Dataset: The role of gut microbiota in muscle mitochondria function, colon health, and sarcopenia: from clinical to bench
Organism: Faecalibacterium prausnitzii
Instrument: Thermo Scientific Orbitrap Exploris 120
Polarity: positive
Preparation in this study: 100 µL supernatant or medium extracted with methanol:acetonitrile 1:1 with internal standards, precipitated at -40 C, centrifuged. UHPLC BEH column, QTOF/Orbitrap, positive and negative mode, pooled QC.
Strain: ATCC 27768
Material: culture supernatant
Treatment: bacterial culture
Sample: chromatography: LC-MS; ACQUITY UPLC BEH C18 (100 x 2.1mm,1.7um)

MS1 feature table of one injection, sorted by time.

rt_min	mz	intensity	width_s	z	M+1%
3.65	493.2	2.5e6	3	-	-
3.65	488.3	2.0e6	4	-	-
3.65	776.9	1.6e6	2	-	-
3.65	315.2	1.5e6	5	-	-
3.65	549.3	1.4e6	3	-	-
3.65	798.9	1.3e6	3	-	-
3.65	787.9	1.2e6	3	-	-
3.65	798.4	9.7e5	4	1	71
3.65	601.3	9.5e5	3	-	-
3.65	802.4	8.7e5	3	1	45
3.65	244.6	8.5e5	3	-	-
3.65	335.2	7.8e5	4	-	-
3.65	499.2	7.4e5	3	1	31
3.65	724.9	6.6e5	5	-	-
3.65	169.1	5.6e5	2	-	-
3.65	909.4	5.5e5	5	1	55
3.65	620.3	4.1e5	5	-	-
3.65	530.3	3.8e5	3	-	-
3.65	806.4	3.5e5	5	-	-
3.65	312.2	3.2e5	9	-	-
3.65	784.9	2.4e5	5	-	-
3.65	1015.5	2.3e5	5	-	-
3.66	931.4	3.2e6	2	1	48
3.66	558.3	1.9e6	3	-	-
3.66	317.2	1.5e6	5	-	-
3.66	658.4	1.3e6	5	-	-
3.66	573.2	9.9e5	5	-	-
3.66	953.4	9.6e5	2	-	-
3.66	654.3	7.5e5	3	-	-
3.66	1040.0	7.3e5	3	1	57
3.66	419.2	6.7e5	11	1	24
3.66	215.1	6.2e5	4	-	-
3.66	506.3	5.2e5	6	-	-
3.66	424.2	4.7e5	8	-	-
3.66	1051.5	3.7e5	5	-	-
3.66	641.4	3.2e5	4	-	-
3.66	1052.0	2.6e5	3	-	-
3.67	610.3	2.2e6	3	-	-
3.67	552.3	1.9e6	4	-	-
3.67	88.0	1.9e6	3	-	-
3.67	624.4	1.7e6	4	1	34
3.67	414.3	1.4e6	4	-	-
3.67	75.5	1.3e6	3	-	-
3.67	486.2	1.3e6	3	-	-
3.67	241.1	1.1e6	4	-	-
3.67	155.0	9.3e5	3	-	-
3.67	513.3	6.7e5	5	-	-
3.67	402.2	6.4e5	7	-	-
3.67	1040.5	6.1e5	5	-	-
3.67	717.3	6.1e5	4	-	-
3.67	1033.0	5.7e5	3	-	-
3.67	611.8	4.2e5	3	-	-
3.67	273.1	3.8e5	8	-	-
3.67	75.6	3.5e5	5	-	-
3.67	77.9	3.3e5	3	-	-
3.67	622.3	3.1e5	3	-	-
3.67	93.0	2.7e5	3	-	-
3.68	269.1	2.6e6	3	-	-
3.68	997.5	2.5e6	4	1	61
3.68	183.1	1.5e6	4	-	-
3.68	288.2	1.5e6	7	-	-
3.68	170.1	1.5e6	5	-	-
3.68	1019.5	1.3e6	4	-	-
3.68	255.1	8.4e5	7	-	-
3.68	842.4	8.1e5	5	1	39
3.68	467.2	7.8e5	3	-	-
3.68	550.1	7.1e5	5	-	-
3.68	95.1	6.1e5	4	-	-
3.68	289.2	5.4e5	4	-	-
3.68	1033.5	5.3e5	3	-	-
3.68	71.4	4.9e5	3	-	-
3.68	727.4	4.5e5	5	-	-
3.68	738.3	4.0e5	3	-	-
3.68	797.4	3.4e5	8	-	-
3.68	82.1	2.9e5	4	-	-
3.68	655.8	2.4e5	3	-	-
3.70	593.3	2.9e6	3	1	26
3.70	411.2	2.9e6	3	1	16
3.70	597.3	2.9e6	3	1	36
3.70	375.2	2.5e6	8	1	15
3.70	187.1	2.1e6	3	-	-
3.70	690.3	1.5e6	6	-	-
3.70	205.1	1.2e6	3	-	-
3.70	619.3	9.7e5	3	-	-
3.70	311.1	9.3e5	3	-	-
3.70	397.2	5.6e5	9	-	-
3.70	726.9	5.0e5	4	1	55
3.70	427.2	4.7e5	3	-	-
3.70	609.3	4.6e5	3	-	-
3.70	267.1	4.3e5	5	-	-
3.70	808.5	4.1e5	5	-	-
3.70	747.4	3.4e5	7	-	-
3.70	339.1	3.3e5	7	-	-
3.70	239.1	3.0e5	12	-	-
3.71	877.4	2.7e6	3	1	38
3.71	398.2	2.5e6	4	1	15
3.71	415.2	1.7e6	4	-	-
3.71	401.2	9.5e5	5	-	-
3.71	884.5	8.3e5	3	-	-
3.71	437.2	7.0e5	4	-	-
3.71	372.2	6.4e5	3	-	-
3.71	836.9	5.0e5	5	-	-
3.71	462.2	5.0e5	3	-	-
3.71	518.3	4.9e5	5	-	-
3.71	888.5	4.8e5	3	-	-
3.71	483.2	4.4e5	3	-	-
3.71	293.1	4.0e5	4	-	-
3.71	1025.0	3.6e5	3	-	-
3.71	276.1	3.4e5	7	-	-
3.71	382.1	3.0e5	11	-	-
3.71	457.3	2.3e5	5	-	-
3.71	753.0	2.3e5	4	-	-
3.72	835.4	3.2e6	3	1	47
3.72	301.1	2.5e6	3	-	-
3.72	423.2	2.4e6	5	-	-
3.72	366.2	1.7e6	3	-	-
3.72	231.1	1.4e6	4	-	-
3.72	218.1	1.3e6	3	-	-
3.72	661.3	1.2e6	3	1	53
3.72	589.4	1.1e6	3	-	-
3.72	268.2	1.0e6	3	-	-
3.72	228.2	8.2e5	3	-	-
3.72	683.3	6.2e5	3	-	-
3.72	1046.5	5.7e5	5	-	-
3.72	672.4	5.2e5	6	-	-
3.72	700.4	4.6e5	3	-	-
3.72	1082.5	3.9e5	3	-	-
3.72	942.5	3.5e5	3	-	-
3.72	290.1	3.0e5	5	-	-
3.73	925.6	3.1e6	3	-	-
3.73	472.2	2.4e6	5	1	22
3.73	690.7	1.7e6	4	1	33
3.73	1035.5	1.6e6	5	1	38
3.73	613.1	1.5e6	3	-	-
3.73	1035.0	1.4e6	5	1	77
3.73	691.0	1.1e6	5	1	50
3.73	416.2	1.0e6	3	-	-
3.73	346.2	9.4e5	6	-	-
3.73	225.1	8.4e5	4	-	-
3.73	112.1	7.7e5	5	-	-
3.73	624.8	6.8e5	3	1	45
3.73	491.2	6.3e5	4	-	-
3.73	743.4	6.1e5	3	-	-
3.73	449.3	5.8e5	8	-	-
3.73	494.2	5.1e5	7	1	49
3.73	833.9	3.1e5	6	-	-
3.73	1047.0	3.1e5	5	-	-
3.73	193.1	2.7e5	4	-	-
3.73	126.1	2.6e5	17	-	-
3.74	691.4	2.8e6	5	1	26
3.74	173.1	2.8e6	3	-	-
3.74	230.1	2.4e6	3	-	-
3.74	568.3	2.0e6	4	1	32
3.74	650.4	1.2e6	4	1	34
3.74	650.9	7.7e5	3	-	-
3.74	557.3	7.7e5	4	-	-
3.74	773.4	7.3e5	7	1	61
3.74	445.2	6.1e5	8	-	-
3.74	512.2	5.8e5	3	-	-
3.74	432.2	4.8e5	5	-	-
3.74	702.9	4.8e5	7	-	-
3.75	317.2	2.6e6	3	-	-
3.75	691.9	1.8e6	3	-	-
3.75	614.4	1.3e6	5	-	-
3.75	890.4	7.7e5	3	1	50
3.75	227.1	7.7e5	5	-	-
3.75	760.4	6.8e5	4	-	-
3.75	626.4	5.5e5	4	-	-
3.75	675.3	5.1e5	3	-	-
3.75	313.1	4.4e5	3	-	-
3.75	686.3	3.2e5	4	-	-
3.75	695.4	2.9e5	13	-	-
3.75	711.3	2.3e5	4	-	-
3.76	590.1	2.5e6	3	-	-
3.76	632.8	1.4e6	5	-	-
3.76	335.2	1.3e6	3	-	-
3.76	770.3	1.2e6	3	1	48
3.76	447.7	9.4e5	3	-	-
3.76	223.6	9.3e5	3	-	-
3.76	556.3	8.6e5	3	-	-
3.76	648.3	8.2e5	6	-	-
3.76	356.1	7.3e5	11	-	-
3.76	991.0	5.4e5	3	-	-
3.76	990.5	4.8e5	5	1	91
3.76	245.1	4.2e5	3	-	-
3.76	984.0	3.9e5	3	-	-
3.76	902.4	3.0e5	3	-	-
3.76	880.4	2.8e5	7	-	-
3.76	252.1	2.7e5	3	-	-
3.77	659.3	3.0e6	3	1	31
3.77	631.3	2.5e6	11	-	-
3.77	373.2	1.9e6	5	-	-
3.77	343.1	1.6e6	3	-	-
3.77	462.2	1.5e6	3	-	-
3.77	548.2	1.3e6	3	-	-
3.77	570.2	1.3e6	5	-	-
3.77	83.3	1.3e6	3	-	-
3.77	374.7	1.3e6	4	-	-
3.77	421.2	1.1e6	3	-	-
3.77	735.4	8.1e5	5	-	-
3.77	379.1	7.0e5	3	-	-
3.77	881.5	6.4e5	3	-	-
3.77	766.4	4.9e5	6	-	-
3.77	188.2	4.6e5	13	-	-
3.77	416.3	3.3e5	6	-	-
3.77	663.3	2.9e5	7	-	-
3.77	596.3	2.9e5	5	-	-
3.77	849.4	2.8e5	3	-	-
3.77	566.3	2.6e5	7	-	-
3.77	894.4	2.4e5	5	-	-
3.78	734.9	1.2e6	5	-	-
3.78	428.3	1.1e6	6	-	-
3.78	613.2	1.1e6	3	-	-
3.78	701.3	8.4e5	4	-	-
3.78	1030.0	7.1e5	5	1	80
3.78	783.4	5.3e5	4	1	64
3.78	71.2	3.8e5	3	-	-
3.78	962.0	2.6e5	7	-	-
3.78	618.8	2.5e5	7	-	-
3.79	296.1	2.5e6	3	-	-
3.79	622.2	1.7e6	3	-	-
3.79	885.4	1.5e6	3	1	41
3.79	537.2	1.3e6	4	1	33
3.79	184.1	1.0e6	3	-	-
3.79	125.0	7.7e5	3	-	-
3.79	221.0	5.1e5	3	-	-
3.79	546.3	4.9e5	9	-	-
3.79	127.0	4.9e5	6	-	-
3.79	70.1	4.8e5	5	-	-
3.79	416.8	2.4e5	4	-	-
3.81	543.3	3.4e6	3	-	-
3.81	679.7	2.4e6	5	1	42
3.81	330.1	2.2e6	5	-	-
3.81	645.3	2.2e6	4	1	34
3.81	652.8	9.9e5	5	-	-
3.81	1030.5	9.4e5	5	-	-
3.81	653.3	9.1e5	5	1	56
3.81	71.3	7.8e5	3	-	-
3.81	471.2	7.8e5	3	-	-
3.81	504.2	7.1e5	5	1	37
3.81	85.0	6.9e5	4	-	-
3.81	649.3	6.1e5	7	-	-
3.81	787.4	5.1e5	3	-	-
3.81	994.4	5.1e5	4	-	-
3.81	128.1	5.0e5	71	-	-
3.81	545.7	4.6e5	3	-	-
3.81	115.1	4.0e5	3	-	-
3.81	832.4	3.2e5	3	-	-
3.81	682.3	2.8e5	19	-	-
3.82	926.0	2.6e6	5	1	68
3.82	680.0	2.5e6	5	-	-
3.82	926.5	2.2e6	5	1	32
3.82	574.2	1.5e6	6	-	-
3.82	403.2	1.4e6	4	-	-
3.82	443.7	1.3e6	5	-	-
3.82	547.3	1.3e6	5	-	-
3.82	542.2	9.2e5	3	-	-
3.82	488.3	8.9e5	4	-	-
3.82	937.5	4.5e5	6	-	-
3.82	618.0	4.4e5	5	-	-
3.82	730.4	4.4e5	19	-	-
3.82	275.1	4.0e5	5	-	-
3.82	693.3	3.8e5	5	-	-
3.82	937.0	3.5e5	5	-	-
3.82	879.4	3.1e5	5	-	-
3.82	481.2	2.9e5	3	-	-
3.82	617.7	2.6e5	7	-	-
3.83	384.2	3.0e6	3	-	-
3.83	274.2	2.3e6	4	1	13
3.83	707.2	2.0e6	7	1	35
3.83	600.2	1.6e6	3	-	-
3.83	780.5	1.4e6	5	1	46
3.83	1056.6	1.4e6	3	1	50
3.83	145.0	1.4e6	5	-	-
3.83	436.2	1.4e6	4	-	-
3.83	444.2	1.2e6	9	-	-
3.83	647.3	1.1e6	6	-	-
3.83	342.1	1.1e6	7	-	-
3.83	458.2	9.4e5	4	-	-
3.83	381.1	9.4e5	7	-	-
3.83	302.2	9.1e5	3	-	-
3.83	163.1	8.7e5	5	-	-
3.83	405.2	8.6e5	8	-	-
3.83	474.3	7.7e5	6	-	-
3.83	391.2	7.2e5	11	-	-
3.83	860.9	5.3e5	3	-	-
3.83	315.1	4.1e5	5	-	-
3.84	270.2	3.2e6	5	-	-
3.84	435.2	2.8e6	3	-	-
3.84	374.2	2.1e6	5	-	-
3.84	837.4	1.9e6	3	1	44
3.84	475.2	1.7e6	3	-	-
3.84	198.1	1.7e6	4	-	-
3.84	307.1	1.6e6	3	-	-
3.84	450.3	1.3e6	5	-	-
3.84	370.2	1.0e6	2	-	-
3.84	826.5	9.0e5	3	1	51
3.84	671.3	7.9e5	4	-	-
3.84	651.3	7.7e5	2	-	-
3.84	673.9	5.9e5	3	-	-
3.84	372.2	5.6e5	4	-	-
3.84	551.3	3.8e5	5	-	-
3.84	595.3	3.4e5	5	-	-
3.85	406.1	3.4e6	3	-	-
3.85	304.2	2.6e6	3	1	15
3.85	303.2	2.2e6	3	-	-
3.85	331.2	2.2e6	3	-	-
3.85	203.1	2.2e6	3	-	-
3.85	409.2	1.8e6	5	-	-
3.85	457.3	1.4e6	3	-	-
3.85	503.2	1.3e6	3	-	-
3.85	500.3	1.2e6	4	-	-
3.85	238.0	9.7e5	3	-	-
3.85	652.3	9.6e5	3	-	-
3.85	898.5	8.8e5	3	-	-
3.85	400.3	8.2e5	3	-	-
3.85	623.2	6.0e5	9	-	-
3.86	154.1	1.5e6	3	-	-
3.86	597.3	1.2e6	4	-	-
3.86	373.2	1.2e6	3	-	-
3.86	698.8	1.1e6	3	-	-
3.86	1054.0	8.5e5	4	1	85
3.86	687.3	8.3e5	4	1	62
3.86	392.1	7.9e5	3	-	-
3.86	892.4	7.8e5	6	1	58
3.86	482.3	6.2e5	5	-	-
3.86	687.8	6.2e5	3	-	-
3.86	506.2	5.5e5	3	-	-
3.86	252.1	5.2e5	9	-	-
3.86	961.5	4.0e5	4	-	-
3.86	819.4	3.8e5	4	-	-
3.86	841.4	3.7e5	9	-	-
3.86	1070.0	3.7e5	3	-	-
3.86	340.1	2.8e5	3	-	-
3.86	313.1	2.8e5	6	-	-
3.86	1070.5	2.8e5	5	-	-
3.86	877.4	2.3e5	4	-	-
3.87	590.3	3.5e6	3	1	21
3.87	590.8	2.7e6	3	-	-
3.87	767.4	1.2e6	3	1	44
3.87	245.1	9.9e5	2	-	-
3.87	1054.5	9.0e5	5	1	46
3.87	677.3	9.0e5	5	1	50
3.87	597.8	8.9e5	5	-	-
3.87	297.1	6.2e5	3	-	-
3.87	677.8	5.8e5	7	-	-
3.87	619.3	4.3e5	7	-	-
3.87	265.1	3.8e5	5	-	-
3.87	445.2	3.5e5	6	-	-
3.87	605.3	3.3e5	3	-	-
3.87	1048.1	3.1e5	5	-	-
3.87	419.2	3.0e5	5	-	-
3.87	529.3	2.8e5	9	-	-
3.88	763.3	2.0e6	4	1	35
3.88	545.3	1.5e6	4	-	-
3.88	242.1	1.5e6	5	-	-
3.88	388.2	1.4e6	7	-	-
3.88	371.2	1.1e6	5	-	-
3.88	309.1	1.1e6	4	-	-
3.88	665.3	9.8e5	2	1	28
3.88	770.4	9.0e5	4	1	31
3.88	395.2	5.8e5	3	-	-
3.88	603.7	5.5e5	5	-	-
3.88	715.3	5.0e5	5	-	-
3.88	224.1	3.8e5	3	-	-
3.88	312.1	3.6e5	6	-	-
3.88	240.1	3.4e5	3	-	-
3.88	675.3	3.3e5	5	-	-
3.88	571.3	3.3e5	5	-	-
3.88	789.4	2.7e5	4	-	-
3.88	775.4	2.6e5	9	-	-
3.89	589.3	2.3e6	5	-	-
3.89	582.8	2.0e6	5	-	-
3.89	729.0	1.1e6	3	-	-
3.89	346.2	1.1e6	3	-	-
3.89	728.7	8.5e5	3	1	64
3.89	515.2	8.4e5	3	-	-
3.89	421.2	7.9e5	3	-	-
3.89	588.3	7.9e5	4	-	-
3.89	396.2	6.5e5	7	-	-
3.89	549.2	5.8e5	5	-	-
3.89	262.1	5.7e5	5	-	-
3.89	685.3	5.5e5	4	-	-
3.89	588.8	4.4e5	3	-	-
3.89	199.1	3.0e5	23	-	-
3.89	820.4	2.5e5	5	-	-
3.89	332.7	2.4e5	6	-	-
3.89	855.4	2.3e5	6	-	-
3.91	341.2	3.0e6	4	-	-
3.91	462.2	2.8e6	3	1	22
3.91	422.2	2.6e6	7	-	-
3.91	74.0	2.2e6	3	-	-
3.91	271.1	1.7e6	3	-	-
3.91	533.3	1.6e6	3	-	-
3.91	289.2	1.6e6	3	-	-
3.91	646.7	1.6e6	5	1	29
3.91	657.3	1.5e6	3	-	-
3.91	185.1	1.1e6	4	-	-
3.91	201.1	9.4e5	3	-	-
3.91	696.3	9.0e5	8	-	-
